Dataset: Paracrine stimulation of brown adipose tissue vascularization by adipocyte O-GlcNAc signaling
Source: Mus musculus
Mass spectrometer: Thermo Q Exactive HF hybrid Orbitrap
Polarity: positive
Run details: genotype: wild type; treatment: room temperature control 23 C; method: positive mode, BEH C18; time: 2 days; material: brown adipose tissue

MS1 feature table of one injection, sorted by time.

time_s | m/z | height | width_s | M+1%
4 | 118.0864 | 2.4e6 | 4 | -
6 | 128.9509 | 4.2e6 | 4 | -
6 | 143.9592 | 9.3e5 | 3 | -
6 | 161.9698 | 5.9e5 | 4 | -
9 | 128.9509 | 3.9e6 | 2 | -
13 | 118.0864 | 2.4e6 | 2 | -
14 | 113.9639 | 2.5e6 | 12 | -
14 | 149.9612 | 1.2e6 | 24 | -
15 | 128.9509 | 4.5e6 | 17 | -
15 | 182.9854 | 1.9e6 | 13 | -
15 | 143.9592 | 1.0e6 | 4 | -
15 | 161.9698 | 6.4e5 | 27 | -
16 | 118.0865 | 2.6e6 | 4 | -
18 | 143.9592 | 9.7e5 | 6 | -
19 | 114.9717 | 2.1e6 | 9 | -
22 | 113.9639 | 2.4e6 | 7 | -
24 | 170.9819 | 9.9e5 | 11 | -
24 | 143.9592 | 9.7e5 | 4 | -
25 | 114.9717 | 2.0e6 | 9 | -
28 | 113.9639 | 2.5e6 | 12 | -
28 | 182.9854 | 1.8e6 | 7 | -
28 | 158.9616 | 1.8e6 | 11 | -
30 | 163.9768 | 1.1e6 | 5 | -
31 | 84.9598 | 2.0e6 | 10 | -
32 | 101.0085 | 1.9e6 | 2 | -
32 | 126.9717 | 1.2e6 | 12 | -
32 | 90.5260 | 7.5e5 | 3 | -
32 | 146.0301 | 6.8e5 | 3 | 11
32 | 202.6292 | 3.3e5 | 3 | -
33 | 101.0085 | 3.6e6 | 2 | 12
33 | 86.9929 | 3.5e6 | 2 | -
33 | 130.0863 | 3.4e6 | 2 | -
33 | 111.0097 | 3.2e6 | 3 | 6
33 | 84.9598 | 2.9e6 | 2 | -
33 | 129.0203 | 2.7e6 | 3 | 10
33 | 151.0355 | 2.7e6 | 3 | 4
33 | 142.0352 | 2.7e6 | 3 | 4
33 | 184.9858 | 2.2e6 | 5 | -
33 | 105.0035 | 1.9e6 | 3 | 13
33 | 182.9854 | 1.9e6 | 5 | -
33 | 125.9865 | 1.8e6 | 3 | -
33 | 143.9592 | 1.8e6 | 8 | -
33 | 132.9984 | 1.5e6 | 3 | 12
33 | 114.9878 | 1.2e6 | 3 | 16
33 | 156.0144 | 9.2e5 | 3 | 13
33 | 121.0167 | 6.3e5 | 3 | -
33 | 88.9904 | 6.3e5 | 3 | -
33 | 120.0199 | 5.2e5 | 3 | -
33 | 200.1033 | 5.2e5 | 3 | 15
33 | 87.9937 | 5.1e5 | 3 | -
33 | 133.0348 | 4.7e5 | 3 | 13
33 | 82.0139 | 4.2e5 | 3 | -
33 | 152.0363 | 3.8e5 | 3 | -
33 | 100.0245 | 3.7e5 | 3 | -
33 | 82.5372 | 3.6e5 | 3 | -
33 | 168.4447 | 3.6e5 | 3 | 39
33 | 195.6214 | 3.5e5 | 3 | -
33 | 143.0359 | 3.3e5 | 3 | -
33 | 149.5976 | 2.9e5 | 3 | -
33 | 95.0605 | 1.5e6 | 3 | 6
33 | 129.5763 | 8.7e5 | 3 | -
34 | 126.1028 | 4.4e6 | 4 | 7
34 | 84.0809 | 2.3e6 | 3 | 6
34 | 129.1024 | 1.4e6 | 3 | -
34 | 133.0973 | 1.3e6 | 3 | -
34 | 191.1393 | 7.8e5 | 3 | -
34 | 140.0684 | 7.6e5 | 3 | -
34 | 109.0762 | 6.3e5 | 4 | -
34 | 148.1100 | 5.5e5 | 3 | -
34 | 262.1397 | 3.9e5 | 6 | -
34 | 120.0789 | 3.6e5 | 2 | -
34 | 309.1655 | 3.0e5 | 5 | -
34 | 156.0423 | 9.1e5 | 3 | -
34 | 161.1287 | 4.6e5 | 5 | -
34 | 272.9443 | 4.2e5 | 2 | -
34 | 298.1873 | 3.0e5 | 2 | -
35 | 207.0508 | 4.2e6 | 3 | 6
35 | 189.1600 | 3.2e6 | 3 | 8
35 | 343.0253 | 2.5e6 | 3 | 10
35 | 178.0589 | 2.2e6 | 4 | 6
35 | 239.1504 | 2.1e6 | 3 | 12
35 | 200.0409 | 1.4e6 | 4 | -
35 | 327.0514 | 1.4e6 | 3 | -
35 | 185.0689 | 1.3e6 | 3 | -
35 | 195.1607 | 6.4e5 | 4 | -
35 | 268.1631 | 4.5e5 | 3 | -
35 | 268.0280 | 3.3e5 | 3 | -
35 | 336.0154 | 3.0e5 | 3 | -
35 | 158.9642 | 4.5e6 | 3 | -
35 | 246.1812 | 2.1e6 | 3 | 12
35 | 358.9993 | 1.5e6 | 3 | 9
35 | 362.9262 | 1.5e6 | 3 | -
35 | 223.0247 | 1.4e6 | 3 | -
35 | 294.9388 | 1.4e6 | 3 | -
35 | 430.9138 | 1.0e6 | 3 | -
35 | 351.9893 | 7.0e5 | 3 | -
35 | 562.9619 | 6.0e5 | 3 | -
35 | 494.9748 | 5.9e5 | 3 | -
35 | 546.9888 | 5.5e5 | 3 | -
35 | 426.9869 | 4.9e5 | 3 | -
35 | 650.8502 | 4.8e5 | 3 | -
35 | 498.9018 | 4.5e5 | 3 | -
35 | 578.9361 | 4.5e5 | 3 | -
35 | 630.9491 | 4.1e5 | 2 | -
35 | 566.8887 | 3.0e5 | 3 | -
35 | 323.1341 | 2.9e5 | 3 | -
36 | 378.9002 | 4.8e6 | 3 | 6
36 | 310.9127 | 4.8e6 | 3 | 3
36 | 206.8861 | 4.3e6 | 3 | -
36 | 494.8100 | 3.6e6 | 2 | 8
36 | 446.8878 | 3.3e6 | 3 | 7
36 | 546.8240 | 3.1e6 | 2 | -
36 | 530.8499 | 2.7e6 | 3 | 9
36 | 426.8221 | 2.6e6 | 2 | -
36 | 614.8103 | 2.1e6 | 2 | 8
36 | 562.7972 | 1.9e6 | 2 | -
36 | 216.0147 | 1.9e6 | 3 | 7
36 | 598.8371 | 1.7e6 | 3 | -
36 | 84.9114 | 1.7e6 | 3 | -
36 | 514.8758 | 1.5e6 | 3 | -
36 | 292.8453 | 1.5e6 | 2 | -
36 | 630.7844 | 1.5e6 | 2 | -
36 | 682.7974 | 1.4e6 | 3 | 12
36 | 666.8245 | 1.2e6 | 3 | -
36 | 194.0329 | 1.2e6 | 4 | -
36 | 750.7848 | 1.2e6 | 2 | -
36 | 766.7585 | 1.1e6 | 2 | -
36 | 698.7717 | 1.1e6 | 2 | 16
36 | 162.1234 | 9.8e5 | 4 | -
36 | 582.8631 | 9.3e5 | 3 | -
36 | 734.8116 | 8.3e5 | 3 | -
36 | 818.7729 | 8.2e5 | 2 | -
36 | 284.1370 | 8.1e5 | 3 | -
36 | 834.7473 | 7.2e5 | 2 | -
36 | 548.8217 | 6.3e5 | 2 | -
36 | 646.7586 | 5.9e5 | 2 | -
36 | 564.7947 | 5.8e5 | 2 | -
36 | 108.9488 | 5.7e5 | 3 | -
36 | 367.9633 | 5.6e5 | 3 | -
36 | 802.7990 | 5.1e5 | 3 | -
36 | 718.8375 | 5.1e5 | 3 | -
36 | 374.9732 | 5.0e5 | 3 | -
36 | 850.7199 | 4.8e5 | 2 | -
36 | 442.7962 | 4.7e5 | 2 | -
36 | 360.8326 | 4.3e5 | 2 | -
36 | 902.7348 | 4.3e5 | 2 | -
36 | 355.0575 | 4.1e5 | 3 | -
36 | 176.9363 | 3.7e5 | 3 | -
36 | 510.9490 | 3.5e5 | 3 | -
36 | 299.9758 | 3.3e5 | 3 | -
36 | 196.0485 | 3.1e5 | 3 | -
36 | 235.0569 | 4.6e6 | 3 | 8
36 | 251.0308 | 2.3e6 | 3 | -
36 | 358.8345 | 1.7e6 | 2 | -
36 | 510.7841 | 1.1e6 | 2 | -
36 | 371.0315 | 1.1e6 | 3 | -
36 | 208.8842 | 9.3e5 | 2 | -
36 | 387.0055 | 8.8e5 | 2 | -
36 | 428.8200 | 8.1e5 | 2 | -
36 | 86.9088 | 8.1e5 | 3 | -
36 | 578.7714 | 7.1e5 | 2 | -
36 | 303.0441 | 6.8e5 | 3 | -
36 | 782.7331 | 6.5e5 | 2 | -
36 | 231.9886 | 6.2e5 | 3 | -
36 | 714.7459 | 5.3e5 | 2 | -
36 | 278.8694 | 5.1e5 | 2 | -
36 | 632.7822 | 5.1e5 | 2 | -
36 | 287.0702 | 5.0e5 | 3 | -
36 | 319.0180 | 4.5e5 | 2 | -
36 | 284.0019 | 3.9e5 | 3 | -
36 | 512.7822 | 3.8e5 | 2 | -
36 | 918.7087 | 3.6e5 | 2 | -
36 | 402.9794 | 3.2e5 | 2 | -
36 | 253.0289 | 3.0e5 | 2 | -
36 | 439.0192 | 2.9e5 | 3 | -
37 | 197.1012 | 4.2e6 | 4 | -
37 | 123.5944 | 3.5e6 | 4 | 12
37 | 231.0743 | 5.5e5 | 2 | -
37 | 124.0961 | 4.1e5 | 4 | -
37 | 201.9340 | 3.9e6 | 2 | -
37 | 133.0597 | 3.1e6 | 2 | -
37 | 200.0686 | 3.0e6 | 2 | -
37 | 184.0947 | 2.3e6 | 3 | -
37 | 176.1162 | 9.4e5 | 5 | -
37 | 103.8140 | 3.6e5 | 2 | -
38 | 238.0451 | 3.7e6 | 2 | -
38 | 206.0555 | 2.9e6 | 3 | -
38 | 173.0429 | 2.2e6 | 3 | -
38 | 345.0779 | 2.1e6 | 3 | -
38 | 222.0294 | 1.7e6 | 3 | -
38 | 193.1185 | 1.7e6 | 2 | -
38 | 254.0191 | 1.7e6 | 3 | -
38 | 328.0671 | 1.7e6 | 3 | -
38 | 110.0714 | 1.5e6 | 6 | -
38 | 122.0711 | 1.5e6 | 2 | -
38 | 420.0153 | 1.4e6 | 2 | -
38 | 189.1348 | 1.3e6 | 2 | -
38 | 137.0711 | 1.0e6 | 2 | -
38 | 122.0813 | 1.0e6 | 3 | -
38 | 290.1458 | 8.9e5 | 2 | -
38 | 435.9892 | 8.4e5 | 2 | -
38 | 271.1036 | 8.4e5 | 3 | -
38 | 163.0715 | 6.9e5 | 2 | -
38 | 331.0697 | 6.7e5 | 2 | -
38 | 138.5997 | 6.6e5 | 3 | -
38 | 239.1061 | 5.7e5 | 2 | -
38 | 144.0479 | 5.6e5 | 2 | -
38 | 152.0320 | 5.5e5 | 2 | -
38 | 133.5613 | 5.4e5 | 2 | -
38 | 151.0972 | 4.9e5 | 3 | -
38 | 158.0927 | 4.4e5 | 4 | -
39 | 523.0487 | 3.6e6 | 3 | -
39 | 163.1097 | 3.1e6 | 2 | -
39 | 273.0185 | 3.0e6 | 3 | -
39 | 142.0265 | 2.7e6 | 4 | -
39 | 201.0542 | 2.7e6 | 2 | -
39 | 773.0767 | 2.5e6 | 2 | -
39 | 539.0228 | 1.9e6 | 2 | -
39 | 101.0711 | 1.4e6 | 3 | -
39 | 256.1028 | 1.3e6 | 3 | -
39 | 414.0071 | 1.3e6 | 3 | -
39 | 160.0971 | 1.1e6 | 3 | -
39 | 626.0806 | 1.1e6 | 2 | -
39 | 142.0477 | 8.3e5 | 3 | -
39 | 87.0554 | 7.7e5 | 3 | -
39 | 400.0290 | 7.0e5 | 2 | -
39 | 134.0643 | 6.9e5 | 4 | -
39 | 276.1077 | 6.9e5 | 2 | -
39 | 648.0630 | 6.7e5 | 2 | -
39 | 522.1211 | 6.3e5 | 2 | -
39 | 281.2070 | 5.5e5 | 2 | -
39 | 263.1964 | 5.5e5 | 3 | -
39 | 162.6839 | 4.0e5 | 2 | -
39 | 180.5061 | 3.6e5 | 2 | -
39 | 103.0391 | 3.6e5 | 3 | -
39 | 244.1656 | 3.3e5 | 4 | -
39 | 131.0471 | 3.2e5 | 2 | -
39 | 74.0601 | 4.8e6 | 3 | -
39 | 291.1298 | 4.8e6 | 3 | 11
39 | 245.0802 | 3.4e6 | 3 | -
39 | 132.0657 | 2.6e6 | 3 | -
39 | 501.0666 | 1.8e6 | 3 | -
39 | 376.0512 | 1.4e6 | 3 | -
39 | 323.2175 | 1.4e6 | 2 | -
39 | 495.1100 | 1.1e6 | 3 | -
39 | 191.0665 | 1.0e6 | 4 | -
39 | 198.0528 | 8.7e5 | 3 | -
39 | 235.0418 | 8.5e5 | 3 | -
39 | 465.0992 | 8.5e5 | 2 | -
39 | 210.9598 | 8.2e5 | 3 | -
39 | 259.1071 | 8.0e5 | 2 | -
39 | 591.1079 | 7.8e5 | 2 | -
39 | 270.1183 | 7.2e5 | 3 | -
39 | 108.0114 | 6.7e5 | 3 | -
39 | 127.0215 | 6.6e5 | 4 | -
39 | 517.0711 | 6.5e5 | 3 | -
39 | 234.1085 | 6.2e5 | 3 | -
39 | 335.1349 | 6.1e5 | 2 | -
39 | 290.0998 | 5.5e5 | 3 | -
39 | 306.0852 | 5.0e5 | 4 | -
39 | 218.1137 | 4.8e5 | 3 | -
39 | 389.1321 | 4.8e5 | 3 | -
39 | 466.0928 | 4.7e5 | 2 | -
39 | 194.1027 | 4.6e5 | 4 | -
39 | 286.1131 | 4.2e5 | 2 | -
39 | 161.5438 | 3.9e5 | 2 | -
39 | 124.9999 | 3.5e5 | 3 | -
39 | 428.9627 | 3.1e5 | 5 | -
39 | 341.0776 | 3.0e5 | 2 | -
40 | 159.0766 | 3.6e6 | 2 | -
40 | 523.1052 | 2.3e6 | 2 | -
40 | 273.0751 | 2.1e6 | 3 | -
40 | 148.0640 | 1.3e6 | 3 | -
40 | 181.0709 | 1.2e6 | 6 | -
40 | 109.0285 | 1.2e6 | 5 | -
40 | 170.0425 | 1.1e6 | 3 | -
40 | 174.1126 | 9.2e5 | 3 | -
40 | 648.1191 | 8.7e5 | 2 | -
40 | 81.0336 | 8.3e5 | 4 | -
40 | 148.0569 | 7.6e5 | 3 | -
40 | 248.0878 | 6.6e5 | 4 | -
40 | 309.1292 | 6.4e5 | 3 | -
40 | 112.0229 | 4.5e5 | 3 | -
40 | 270.0641 | 3.7e5 | 2 | -
40 | 220.9679 | 3.2e5 | 3 | -
40 | 259.0594 | 3.8e6 | 3 | -
40 | 88.0394 | 3.2e6 | 6 | -
40 | 116.0344 | 2.5e6 | 5 | -
40 | 116.0699 | 1.6e6 | 2 | -
40 | 262.1033 | 1.5e6 | 3 | -
40 | 489.1153 | 1.5e6 | 3 | -
40 | 219.1704 | 1.4e6 | 3 | -
40 | 177.0872 | 1.2e6 | 3 | -
40 | 389.1795 | 1.2e6 | 2 | -
40 | 509.0894 | 1.1e6 | 2 | -
40 | 156.0423 | 9.8e5 | 3 | -
40 | 447.0676 | 7.8e5 | 3 | -
40 | 288.0747 | 7.6e5 | 3 | -
40 | 127.0391 | 7.3e5 | 7 | -
40 | 198.0975 | 6.5e5 | 7 | -
40 | 634.1035 | 5.8e5 | 2 | -
40 | 156.0268 | 5.3e5 | 5 | -
40 | 163.0602 | 4.0e5 | 8 | -
40 | 129.0660 | 3.7e5 | 3 | -
40 | 484.0121 | 3.6e5 | 3 | -
40 | 220.0818 | 3.2e5 | 3 | -
40 | 276.1553 | 2.9e5 | 7 | -
41 | 235.0926 | 1.9e6 | 3 | -
41 | 154.0588 | 1.9e6 | 2 | -
41 | 170.0328 | 1.0e6 | 3 | -
41 | 74.0238 | 8.0e5 | 5 | -
41 | 141.9993 | 4.0e5 | 5 | -
41 | 427.0952 | 3.5e6 | 3 | -
41 | 144.0657 | 2.3e6 | 2 | -
41 | 191.1028 | 1.9e6 | 3 | -
41 | 187.1079 | 1.8e6 | 4 | -
41 | 148.1333 | 1.7e6 | 2 | -
41 | 186.1062 | 1.4e6 | 2 | -
41 | 263.0873 | 1.4e6 | 4 | -
41 | 170.0655 | 1.1e6 | 2 | -
41 | 375.1623 | 9.5e5 | 2 | -
41 | 104.0707 | 9.2e5 | 3 | -
41 | 219.0977 | 9.0e5 | 2 | -
41 | 214.5531 | 8.2e5 | 4 | -
41 | 277.2121 | 7.9e5 | 2 | -
41 | 131.0107 | 7.4e5 | 2 | -
41 | 215.0494 | 6.8e5 | 3 | -
41 | 276.1190 | 6.7e5 | 3 | -
41 | 449.0740 | 6.6e5 | 3 | -
41 | 241.0854 | 6.4e5 | 2 | -
41 | 355.1102 | 6.2e5 | 2 | -
41 | 245.0610 | 6.1e5 | 3 | -
41 | 135.1147 | 5.9e5 | 2 | -
41 | 242.1135 | 5.8e5 | 2 | -
41 | 80.0496 | 5.6e5 | 2 | -
41 | 216.6265 | 5.3e5 | 3 | -
41 | 301.1505 | 5.2e5 | 2 | -
41 | 97.0285 | 4.8e5 | 4 | -
41 | 223.1423 | 4.7e5 | 2 | -
41 | 226.1551 | 4.5e5 | 2 | -
41 | 221.0591 | 4.2e5 | 3 | -
41 | 186.0765 | 4.1e5 | 3 | -
41 | 187.0716 | 4.1e5 | 4 | -
41 | 429.0911 | 3.9e5 | 2 | -
41 | 266.1234 | 3.7e5 | 3 | -
41 | 292.1139 | 3.4e5 | 2 | -
41 | 128.0707 | 3.2e5 | 3 | -
41 | 159.0515 | 3.2e5 | 2 | -
42 | 70.0653 | 4.8e6 | 2 | -
42 | 173.0923 | 4.4e6 | 2 | -
42 | 229.0881 | 3.9e6 | 3 | 19
42 | 324.0590 | 3.7e6 | 3 | 11
42 | 102.1279 | 3.6e6 | 2 | -
42 | 75.0442 | 3.5e6 | 3 | -
42 | 176.1283 | 3.3e6 | 3 | -
42 | 245.0769 | 2.7e6 | 3 | -
42 | 93.0548 | 2.6e6 | 3 | -
42 | 176.1396 | 2.6e6 | 2 | -
42 | 193.0684 | 2.5e6 | 2 | -
42 | 262.1285 | 2.1e6 | 3 | -
42 | 175.1079 | 2.0e6 | 2 | -
42 | 206.1388 | 1.4e6 | 2 | -
42 | 245.1132 | 1.3e6 | 3 | -
42 | 233.1497 | 1.3e6 | 2 | -
42 | 138.0526 | 1.2e6 | 3 | -
42 | 188.1157 | 1.2e6 | 3 | -
42 | 282.1193 | 1.2e6 | 3 | -
42 | 141.0659 | 1.2e6 | 2 | -
42 | 142.0266 | 1.1e6 | 4 | -
42 | 148.0969 | 1.1e6 | 3 | -
42 | 189.1236 | 1.1e6 | 3 | -
42 | 161.0922 | 1.1e6 | 2 | -
42 | 385.1288 | 1.1e6 | 2 | -
42 | 284.0989 | 1.1e6 | 3 | -
42 | 181.1079 | 1.1e6 | 2 | -
42 | 229.1547 | 1.1e6 | 3 | -
42 | 205.1007 | 1.0e6 | 3 | -
42 | 380.1314 | 9.7e5 | 2 | -
42 | 268.1040 | 9.5e5 | 3 | -
42 | 153.1024 | 9.4e5 | 2 | -
42 | 166.0864 | 9.0e5 | 3 | -
42 | 144.1021 | 8.8e5 | 2 | -
42 | 136.0619 | 8.7e5 | 2 | -
42 | 260.1241 | 8.4e5 | 2 | -
42 | 222.0974 | 8.0e5 | 3 | -
42 | 177.9925 | 8.0e5 | 6 | -
42 | 252.1086 | 7.6e5 | 4 | -
42 | 192.0565 | 7.4e5 | 2 | -
42 | 457.1690 | 6.6e5 | 3 | -
42 | 249.1082 | 5.9e5 | 2 | -
42 | 321.2018 | 5.9e5 | 3 | -
42 | 302.1345 | 5.8e5 | 2 | -
42 | 249.0717 | 5.8e5 | 4 | -
42 | 233.1132 | 5.3e5 | 2 | -
42 | 130.0977 | 5.3e5 | 3 | -
42 | 226.0824 | 5.1e5 | 2 | -
42 | 277.1030 | 5.0e5 | 2 | -
42 | 288.1189 | 5.0e5 | 2 | -
42 | 158.1177 | 4.9e5 | 3 | -
42 | 332.1451 | 4.8e5 | 2 | -
